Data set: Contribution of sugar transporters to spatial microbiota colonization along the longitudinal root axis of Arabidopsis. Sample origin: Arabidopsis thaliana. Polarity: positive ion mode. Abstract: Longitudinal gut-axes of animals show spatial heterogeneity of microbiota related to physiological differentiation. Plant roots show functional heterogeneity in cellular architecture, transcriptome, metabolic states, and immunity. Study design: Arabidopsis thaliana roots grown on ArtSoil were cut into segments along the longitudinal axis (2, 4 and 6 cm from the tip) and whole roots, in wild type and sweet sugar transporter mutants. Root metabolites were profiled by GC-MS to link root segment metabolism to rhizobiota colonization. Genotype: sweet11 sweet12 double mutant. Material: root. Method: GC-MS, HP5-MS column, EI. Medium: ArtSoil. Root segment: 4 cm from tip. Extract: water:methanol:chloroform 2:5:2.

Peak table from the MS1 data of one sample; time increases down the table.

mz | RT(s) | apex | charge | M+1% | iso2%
362.1 | 1319 | 3.2e3 | - | - | -
320.1 | 1319 | 2.4e3 | - | - | -
265.0 | 1320 | 5.7e3 | 1 | 24 | -
293.1 | 1320 | 4.3e3 | 1 | 27 | -
189.0 | 1320 | 3.7e3 | - | - | -
143.0 | 1320 | 2.4e3 | - | - | -
306.1 | 1320 | 2.2e3 | - | - | -
291.0 | 1320 | 2.0e3 | - | - | -
190.0 | 1320 | 1.9e3 | - | - | -
523.2 | 1320 | 1.4e3 | - | - | -
318.1 | 1320 | 6.3e3 | - | - | -
433.2 | 1320 | 5.9e3 | 1 | 38 | 28
319.1 | 1320 | 5.2e3 | - | - | -
307.0 | 1320 | 1.6e3 | - | - | -
345.1 | 1320 | 1.4e3 | - | - | -
344.1 | 1320 | 1.5e3 | - | - | -
357.1 | 1321 | 1.3e3 | - | - | -
156.1 | 1321 | 1.4e3 | - | - | -
125.0 | 1322 | 1.6e3 | - | - | -
354.2 | 1329 | 3.7e3 | - | - | -
156.0 | 1329 | 2.1e3 | - | - | -
296.1 | 1329 | 2.8e3 | - | - | -
295.1 | 1329 | 7.7e3 | - | - | -
430.1 | 1329 | 6.8e3 | - | - | -
503.1 | 1329 | 5.1e3 | - | - | -
431.1 | 1329 | 4.5e3 | 1 | 29 | 16
369.1 | 1329 | 3.6e3 | 1 | 38 | 28
505.1 | 1329 | 1.8e3 | 1 | 52 | 25
279.0 | 1329 | 1.5e3 | - | - | -
339.0 | 1329 | 1.4e3 | - | - | -
399.0 | 1329 | 1.3e3 | - | - | -
504.1 | 1329 | 2.8e3 | - | - | -
401.0 | 1329 | 2.2e3 | - | - | -
297.1 | 1329 | 1.9e3 | - | - | -
403.0 | 1329 | 1.5e3 | - | - | -
284.9 | 1329 | 1.3e3 | - | - | -
417.0 | 1329 | 1.3e3 | 1 | 36 | -
415.0 | 1329 | 2.3e3 | - | - | -
157.0 | 1331 | 1.9e3 | - | - | -
271.1 | 1331 | 2.6e3 | - | - | -
165.0 | 1331 | 2.5e3 | - | - | -
319.1 | 1331 | 2.0e3 | 1 | 36 | 23
259.0 | 1331 | 1.4e3 | - | - | -
183.1 | 1331 | 1.4e3 | - | - | -
169.0 | 1331 | 5.8e3 | 1 | 21 | 15
230.1 | 1331 | 3.6e3 | - | - | -
243.1 | 1331 | 3.1e3 | - | - | -
258.0 | 1331 | 1.7e3 | - | - | -
236.0 | 1331 | 1.4e3 | - | - | -
315.1 | 1331 | 5.1e3 | 1 | 34 | 21
299.0 | 1331 | 3.5e3 | - | - | -
231.0 | 1331 | 1.6e3 | - | - | -
232.0 | 1331 | 1.3e3 | - | - | -
467.4 | 1339 | 1.7e3 | 1 | 45 | 23
315.1 | 1344 | 2.1e3 | - | - | -
316.0 | 1344 | 1.2e3 | - | - | -
378.1 | 1345 | 1.4e3 | - | - | -
295.0 | 1353 | 1.6e3 | 1 | 31 | -
156.1 | 1359 | 1.6e3 | - | - | -
236.0 | 1360 | 1.4e3 | - | - | -
157.0 | 1360 | 1.5e3 | - | - | -
190.0 | 1360 | 1.2e3 | - | - | -
134.0 | 1360 | 4.2e3 | - | - | -
119.0 | 1361 | 6.1e3 | - | - | -
219.0 | 1361 | 2.3e3 | - | - | -
361.2 | 1365 | 5.5e3 | 1 | 33 | 26
264.0 | 1365 | 2.7e3 | - | - | -
243.1 | 1365 | 2.0e3 | - | - | -
169.0 | 1365 | 2.7e3 | - | - | -
271.0 | 1365 | 2.2e3 | - | - | -
155.0 | 1366 | 2.1e3 | - | - | -
130.0 | 1366 | 2.4e3 | - | - | -
125.0 | 1366 | 1.6e3 | - | - | -
232.0 | 1371 | 2.8e3 | 1 | 28 | -
145.0 | 1371 | 1.4e3 | - | - | -
157.9 | 1372 | 1.3e3 | - | - | -
431.1 | 1372 | 3.3e3 | 1 | 30 | -
295.1 | 1372 | 5.4e3 | - | - | -
429.1 | 1373 | 9.7e3 | - | - | -
430.1 | 1373 | 4.7e3 | - | - | -
503.1 | 1373 | 3.3e3 | - | - | -
369.1 | 1373 | 2.5e3 | - | - | -
415.0 | 1373 | 2.3e3 | 1 | 36 | -
296.0 | 1373 | 2.0e3 | - | - | -
504.1 | 1373 | 1.9e3 | - | - | -
401.0 | 1373 | 1.8e3 | 1 | 37 | -
505.1 | 1373 | 1.7e3 | 1 | 49 | 19
268.0 | 1373 | 1.9e3 | - | - | -
156.2 | 1374 | 1.5e3 | - | - | -
157.9 | 1376 | 1.3e3 | - | - | -
206.0 | 1377 | 1.3e3 | - | - | -
487.1 | 1382 | 1.4e3 | - | - | -
297.1 | 1383 | 9.6e3 | 1 | 26 | -
156.9 | 1387 | 1.5e3 | - | - | -
482.4 | 1388 | 1.7e3 | - | - | -
297.1 | 1392 | 4.5e3 | 1 | 34 | -
232.0 | 1393 | 4.2e3 | - | - | -
120.0 | 1399 | 2.1e3 | - | - | -
368.3 | 1399 | 1.7e3 | - | - | -
81.0 | 1399 | 4.6e3 | - | - | -
111.1 | 1399 | 2.7e3 | - | - | -
158.0 | 1399 | 2.0e3 | - | - | -
121.1 | 1399 | 4.5e3 | - | - | -
107.0 | 1399 | 4.2e3 | - | - | -
109.1 | 1399 | 4.0e3 | - | - | -
93.0 | 1399 | 3.6e3 | - | - | -
143.0 | 1399 | 3.1e3 | - | - | -
123.0 | 1399 | 2.4e3 | - | - | -
146.1 | 1399 | 2.2e3 | - | - | -
382.3 | 1399 | 1.0e4 | 1 | 38 | 11
367.3 | 1399 | 5.4e3 | - | - | -
95.1 | 1399 | 5.4e3 | - | - | -
472.4 | 1399 | 4.7e3 | 1 | 40 | 17
130.0 | 1399 | 3.2e3 | - | - | -
173.0 | 1399 | 2.4e3 | - | - | -
213.1 | 1399 | 2.3e3 | - | - | -
203.1 | 1399 | 2.3e3 | - | - | -
189.0 | 1399 | 2.3e3 | - | - | -
175.1 | 1399 | 2.1e3 | - | - | -
215.1 | 1399 | 1.8e3 | - | - | -
229.1 | 1399 | 1.6e3 | - | - | -
171.0 | 1399 | 1.4e3 | - | - | -
106.0 | 1399 | 1.4e3 | - | - | -
201.0 | 1399 | 1.3e3 | - | - | -
231.1 | 1399 | 1.3e3 | - | - | -
185.0 | 1399 | 1.3e3 | - | - | -
227.0 | 1399 | 1.3e3 | - | - | -
145.1 | 1400 | 5.2e3 | - | - | -
163.0 | 1400 | 4.2e3 | - | - | -
105.0 | 1400 | 3.7e3 | - | - | -
261.2 | 1400 | 3.0e3 | 1 | 28 | 18
160.0 | 1400 | 2.5e3 | - | - | -
233.1 | 1400 | 2.1e3 | - | - | -
157.0 | 1400 | 2.0e3 | - | - | -
457.4 | 1400 | 1.7e3 | 1 | 35 | -
245.1 | 1400 | 1.3e3 | - | - | -
122.0 | 1400 | 1.3e3 | - | - | -
159.0 | 1400 | 4.6e3 | - | - | -
161.0 | 1400 | 4.0e3 | - | - | -
342.1 | 1400 | 3.3e3 | - | - | -
313.0 | 1400 | 1.3e3 | - | - | -
115.9 | 1400 | 1.3e3 | - | - | -
361.1 | 1400 | 3.3e3 | - | - | -
259.1 | 1400 | 2.9e3 | - | - | -
243.0 | 1400 | 2.7e3 | 1 | 24 | -
155.0 | 1400 | 1.9e3 | - | - | -
271.0 | 1400 | 1.9e3 | - | - | -
257.1 | 1400 | 7.1e3 | - | - | -
258.1 | 1400 | 6.2e3 | - | - | -
232.1 | 1400 | 5.8e3 | - | - | -
204.0 | 1400 | 3.4e3 | - | - | -
362.1 | 1400 | 1.5e3 | - | - | -
169.0 | 1400 | 2.0e3 | - | - | -
239.1 | 1404 | 2.9e3 | - | - | -
156.8 | 1404 | 1.4e3 | - | - | -
92.0 | 1410 | 1.3e3 | - | - | -
158.0 | 1411 | 2.4e3 | - | - | -
187.0 | 1411 | 1.7e3 | - | - | -
175.1 | 1411 | 1.7e3 | - | - | -
201.0 | 1411 | 1.4e3 | - | - | -
144.0 | 1411 | 1.4e3 | - | - | -
130.0 | 1411 | 3.4e3 | - | - | -
123.1 | 1411 | 3.1e3 | - | - | -
155.0 | 1411 | 2.8e3 | - | - | -
228.1 | 1411 | 2.1e3 | - | - | -
171.0 | 1411 | 2.0e3 | - | - | -
229.1 | 1411 | 1.9e3 | - | - | -
270.0 | 1411 | 1.5e3 | - | - | -
108.0 | 1411 | 1.4e3 | - | - | -
122.0 | 1411 | 1.3e3 | - | - | -
69.1 | 1411 | 1.0e4 | - | - | -
81.1 | 1411 | 8.9e3 | - | - | -
119.0 | 1411 | 7.3e3 | - | - | -
159.1 | 1411 | 7.2e3 | - | - | -
145.1 | 1411 | 6.9e3 | - | - | -
97.1 | 1411 | 6.7e3 | - | - | -
95.1 | 1411 | 6.2e3 | - | - | -
105.1 | 1411 | 5.8e3 | - | - | -
107.0 | 1411 | 5.7e3 | - | - | -
355.2 | 1411 | 5.5e3 | 1 | 35 | -
93.0 | 1411 | 5.4e3 | - | - | -
351.3 | 1411 | 5.2e3 | 1 | 35 | 25
91.0 | 1411 | 4.9e3 | - | - | -
121.1 | 1411 | 4.8e3 | - | - | -
139.1 | 1411 | 4.5e3 | - | - | -
109.1 | 1411 | 4.5e3 | - | - | -
67.0 | 1411 | 4.0e3 | - | - | -
71.1 | 1411 | 3.8e3 | - | - | -
143.0 | 1411 | 3.7e3 | - | - | -
157.0 | 1411 | 3.5e3 | - | - | -
215.1 | 1411 | 3.3e3 | - | - | -
189.0 | 1411 | 3.1e3 | - | - | -
120.0 | 1411 | 2.9e3 | - | - | -
199.1 | 1411 | 2.8e3 | - | - | -
137.1 | 1411 | 2.3e3 | - | - | -
169.1 | 1411 | 2.2e3 | - | - | -
146.1 | 1411 | 2.1e3 | - | - | -
241.1 | 1411 | 2.1e3 | - | - | -
160.1 | 1411 | 2.1e3 | - | - | -
185.1 | 1411 | 2.0e3 | - | - | -
